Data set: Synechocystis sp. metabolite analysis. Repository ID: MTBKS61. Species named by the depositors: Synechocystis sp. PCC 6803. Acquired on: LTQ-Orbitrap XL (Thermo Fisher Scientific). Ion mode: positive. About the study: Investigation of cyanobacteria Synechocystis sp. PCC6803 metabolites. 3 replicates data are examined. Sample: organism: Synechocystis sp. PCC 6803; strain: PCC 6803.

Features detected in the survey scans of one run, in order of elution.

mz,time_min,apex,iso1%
164.128,13.29,1.2e5,-
1414.783,13.29,8.7e4,20
506.151,13.29,6.8e4,-
217.174,13.29,4.9e4,-
222.097,13.29,3.6e4,-
1422.111,13.29,3.3e4,-
1421.443,13.29,3.2e4,-
272.134,13.33,1.4e5,-
397.048,13.33,1.3e5,-
350.144,13.33,9.8e4,-
163.060,13.33,8.3e4,-
1406.453,13.33,6.6e4,190
469.069,13.33,5.4e4,-
1322.548,13.33,4.8e4,63
309.131,13.33,3.7e4,-
216.049,13.33,3.5e4,-
235.187,13.33,3.2e4,-
204.087,13.33,3.2e4,-
481.051,13.33,3.2e4,-
1056.094,13.33,3.0e4,-
353.084,13.37,1.1e5,-
175.108,13.37,7.0e4,-
413.064,13.37,6.6e4,-
1415.451,13.37,5.7e4,-
570.325,13.37,5.0e4,-
167.544,13.37,4.3e4,-
531.189,13.37,4.2e4,-
175.530,13.37,3.7e4,-
214.034,13.37,3.3e4,-
846.435,13.37,3.3e4,-
217.118,13.41,7.8e4,-
1415.118,13.41,5.4e4,-
545.122,13.41,4.6e4,-
288.166,13.41,4.3e4,-
194.126,13.41,4.2e4,-
612.289,13.41,3.6e4,-
1408.458,13.41,3.0e4,-
523.140,13.41,2.9e4,-
256.081,13.45,1.5e5,-
172.144,13.45,1.4e5,-
179.064,13.45,1.4e5,18
1109.662,13.45,1.1e5,-
232.169,13.45,6.9e4,18
895.915,13.45,5.8e4,-
1080.552,13.45,5.0e4,-
207.159,13.45,4.3e4,-
1055.343,13.45,3.9e4,105
1362.263,13.45,3.9e4,-
1413.781,13.45,3.9e4,274
215.125,13.45,3.6e4,-
855.332,13.45,3.4e4,-
282.221,13.45,3.1e4,-
187.126,13.49,1.2e5,-
359.009,13.49,6.6e4,-
933.440,13.49,5.2e4,88
1361.762,13.49,4.8e4,-
272.191,13.49,4.6e4,-
461.020,13.49,4.6e4,-
388.998,13.49,4.4e4,-
410.980,13.49,4.3e4,-
235.169,13.49,3.1e4,-
426.996,13.53,3.7e4,-
866.390,13.53,3.3e4,79
205.056,13.57,6.1e4,-
284.018,13.57,4.4e4,-
282.956,13.57,3.6e4,-
1621.827,13.57,3.3e4,-
1123.609,13.57,3.2e4,-
944.431,13.57,3.0e4,121
164.930,13.61,1.1e5,-
294.939,13.61,5.9e4,-
300.905,13.61,5.5e4,-
236.951,13.61,4.8e4,-
384.967,13.61,4.0e4,-
1132.738,13.61,3.4e4,69
182.067,13.61,3.3e4,-
229.141,13.65,1.9e5,-
832.397,13.65,1.4e5,34
210.935,13.65,8.8e4,-
232.917,13.65,8.5e4,-
312.946,13.65,8.0e4,-
262.907,13.65,6.9e4,-
822.909,13.65,6.8e4,-
334.928,13.65,6.0e4,-
362.926,13.65,6.0e4,-
895.414,13.65,5.5e4,61
344.089,13.65,5.3e4,-
173.078,13.65,5.2e4,-
202.155,13.65,4.9e4,-
881.887,13.65,4.3e4,-
874.444,13.65,4.2e4,-
810.453,13.65,4.1e4,-
278.923,13.65,3.9e4,-
368.892,13.65,3.9e4,-
232.980,13.65,3.8e4,-
151.035,13.65,3.8e4,-
192.087,13.65,3.6e4,-
158.096,13.65,3.5e4,-
304.938,13.65,2.9e4,-
607.265,13.69,6.8e4,-
